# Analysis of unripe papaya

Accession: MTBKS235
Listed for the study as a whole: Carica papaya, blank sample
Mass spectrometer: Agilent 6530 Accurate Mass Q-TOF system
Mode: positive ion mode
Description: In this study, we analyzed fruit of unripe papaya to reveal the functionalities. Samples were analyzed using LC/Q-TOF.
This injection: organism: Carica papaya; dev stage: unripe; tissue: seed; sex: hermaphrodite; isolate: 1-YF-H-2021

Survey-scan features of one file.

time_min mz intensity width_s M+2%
15.04 223.991 1.6e3 2 -
15.10 223.990 1.2e3 3 -
15.11 149.952 2.3e3 13 -
15.11 128.024 1.4e3 9 -
15.14 922.010 1.5e3 8 -
15.15 182.976 1.2e3 4 -
15.17 223.988 1.7e3 6 -
15.18 300.201 1.4e3 7 -
15.19 158.004 1.6e3 2 -
15.21 300.199 1.3e3 3 -
15.22 112.007 2.3e3 72 -
15.22 182.968 1.4e3 3 -
15.24 265.154 1.5e3 4 -
15.24 149.044 1.5e3 14 -
15.24 152.036 1.2e3 10 -
15.26 149.046 1.2e3 2 -
15.27 158.002 1.8e3 21 -
15.27 128.024 1.3e3 4 -
15.29 418.243 1.7e3 9 -
15.32 114.091 1.4e3 48 -
15.35 130.966 1.3e3 3 -
15.36 254.175 1.6e3 1 -
15.36 128.025 1.2e3 4 -
15.36 158.004 1.7e3 6 -
15.39 254.173 2.5e3 4 -
15.41 272.183 3.6e3 5 -
15.43 182.974 1.3e3 7 -
15.46 151.950 1.5e3 3 -
15.46 158.002 1.6e3 30 -
15.49 366.128 1.6e3 5 -
15.49 223.988 1.6e3 13 -
15.51 140.953 1.3e3 7 -
15.53 168.050 3.6e3 5 -
15.53 245.188 1.2e3 2 -
15.54 223.990 1.7e3 2 -
15.54 213.114 3.1e3 2 -
15.55 376.161 3.0e3 4 -
15.55 149.044 1.6e3 20 -
15.55 344.229 1.3e3 2 -
15.56 130.966 1.4e3 2 -
15.57 397.145 4.0e3 4 -
15.57 413.119 1.8e3 3 -
15.64 152.068 3.0e3 5 -
15.64 336.107 2.1e3 4 -
15.65 114.091 2.1e3 19 -
15.65 314.122 1.2e3 5 -
15.66 223.988 1.7e3 11 -
15.66 352.686 1.2e3 3 -
15.66 140.953 1.2e3 4 -
15.67 143.001 2.4e3 41 -
15.73 344.227 3.8e3 8 -
15.75 158.964 3.6e3 39 -
15.75 404.155 1.5e3 4 -
15.79 168.050 2.9e3 12 -
15.80 223.988 1.5e3 6 -
15.81 283.073 3.0e3 5 -
15.81 146.060 1.2e3 8 -
15.82 283.076 2.8e3 3 -
15.83 392.075 2.2e3 9 -
15.85 182.972 1.2e3 2 -
15.86 149.045 1.8e3 15 -
15.86 168.049 2.6e3 3 -
15.89 238.180 1.7e3 7 -
15.90 168.052 2.0e3 2 -
15.91 427.098 1.9e3 4 -
15.92 167.068 2.2e3 3 -
15.92 206.061 2.1e3 4 -
15.92 295.164 1.5e3 4 -
15.93 137.060 1.7e3 4 -
15.93 411.127 2.4e3 2 -
15.94 321.096 1.5e3 4 -
15.95 288.143 3.7e3 5 -
15.95 293.099 1.8e3 4 -
15.95 193.144 1.5e3 4 -
15.96 309.073 1.6e3 2 -
15.96 149.952 2.6e3 49 -
15.97 140.953 1.4e3 9 -
15.98 130.964 1.2e3 20 -
15.99 158.001 1.7e3 18 -
16.00 316.207 2.2e3 3 -
16.01 316.211 2.3e3 3 -
16.05 223.988 1.7e3 13 -
16.05 265.152 1.7e3 5 -
16.05 579.148 1.8e3 5 -
16.07 491.347 1.2e3 3 -
16.07 246.179 2.5e3 3 -
16.07 168.050 3.0e3 26 -
16.15 193.142 2.6e3 13 -
16.18 158.964 3.1e3 11 -
16.19 420.184 1.2e3 3 -
16.20 441.141 2.7e3 1 -
16.20 223.988 1.9e3 6 -
16.22 389.259 1.2e3 3 -
16.22 117.091 1.5e3 10 -
16.23 245.187 2.1e3 2 -
16.23 128.025 1.5e3 12 -
16.23 246.181 2.5e3 2 -
16.23 153.031 1.2e3 2 -
16.24 245.183 2.5e3 2 -
16.24 246.177 2.3e3 2 -
16.24 491.343 1.9e3 2 -
16.26 143.000 2.3e3 6 -
16.26 446.200 1.5e3 4 -
16.27 149.045 2.2e3 25 -
16.28 188.092 1.4e3 9 -
16.29 223.987 1.5e3 5 -
16.29 182.977 1.2e3 3 -
16.31 336.208 1.4e3 6 -
16.32 392.192 1.7e3 3 -
16.32 243.126 1.9e3 5 -
16.32 219.112 1.4e3 2 -
16.32 188.090 1.2e3 2 -
16.33 323.120 1.2e3 2 -
16.34 308.043 1.3e3 1 -
16.34 142.533 1.3e3 1 -
16.35 160.045 1.4e3 3 -
16.36 289.030 2.7e3 2 -
16.37 249.555 3.5e3 6 -
16.37 530.052 1.9e3 5 -
16.37 289.026 3.3e3 7 -
16.37 333.013 2.4e3 8 -
16.37 336.987 1.6e3 8 -
16.37 107.045 1.3e3 7 -
16.38 751.143 3.8e3 4 23
16.38 409.052 2.2e3 5 -
16.38 158.003 2.0e3 21 -
16.38 160.044 1.9e3 6 -
16.38 258.075 1.8e3 6 -
16.38 232.029 1.4e3 2 -
16.38 138.512 1.4e3 6 -
16.38 171.990 2.7e3 8 -
16.38 528.048 2.0e3 4 -
16.38 122.059 1.6e3 4 -
16.39 505.088 2.0e3 5 -
16.39 317.042 1.8e3 10 -
16.39 274.091 1.7e3 7 -
16.39 262.058 1.4e3 4 -
16.39 278.026 1.4e3 4 -
16.39 531.052 1.3e3 4 -
16.39 160.544 1.2e3 7 -
16.39 772.114 1.2e3 3 -
16.39 152.036 2.9e3 9 -
16.39 766.114 2.7e3 4 -
16.39 318.079 2.6e3 9 -
16.39 250.053 2.3e3 6 -
16.39 257.544 1.8e3 3 -
16.39 537.046 1.5e3 5 -
16.39 539.043 1.2e3 5 -
16.39 756.131 3.1e3 6 -
16.39 788.082 2.3e3 5 -
16.39 765.110 2.1e3 4 -
16.39 758.133 1.5e3 5 -
16.39 197.037 1.3e3 6 -
16.39 642.590 1.3e3 5 -
16.40 375.573 1.4e3 5 -
16.40 377.142 2.6e3 3 -
16.40 143.031 1.4e3 7 -
16.40 364.134 1.4e3 4 -
16.40 524.051 1.4e3 5 -
16.40 302.066 1.4e3 9 -
16.40 514.082 1.3e3 3 -
16.41 150.538 2.1e3 7 -
16.41 142.532 1.8e3 4 -
16.41 378.567 1.5e3 6 -
16.41 257.546 1.5e3 3 -
16.41 176.069 1.4e3 5 -
16.41 307.046 1.4e3 8 -
16.41 193.077 3.5e3 6 -
16.41 216.049 3.2e3 8 -
16.41 308.038 1.6e3 7 -
16.41 129.507 1.4e3 6 -
16.41 505.591 1.2e3 5 -
16.44 160.047 1.7e3 2 -
16.44 377.146 1.6e3 2 -
16.44 491.345 1.2e3 5 -
16.45 301.067 2.9e3 2 -
16.45 246.178 1.2e3 6 -
16.46 319.204 3.0e3 9 -
16.46 407.237 1.7e3 5 -
16.47 508.127 3.5e3 6 -
16.47 256.188 2.8e3 3 -
16.47 158.000 1.3e3 2 -
16.48 193.142 3.6e3 21 -
16.48 346.076 1.3e3 3 -
16.50 530.114 1.4e3 3 -
16.50 193.082 1.4e3 2 -
16.50 220.062 1.9e3 3 -
16.51 256.193 2.9e3 2 -
16.51 143.002 2.4e3 11 -
16.51 168.052 2.2e3 2 -
16.51 142.033 1.2e3 3 -
16.51 151.949 1.2e3 15 -
16.53 256.190 2.6e3 11 -
16.54 158.964 3.0e3 19 -
16.54 117.091 1.5e3 16 -
16.54 168.050 3.2e3 85 -
16.54 325.140 3.1e3 4 -
16.55 182.969 1.2e3 4 -
16.56 59.050 1.9e3 16 -
16.57 329.215 2.2e3 7 -
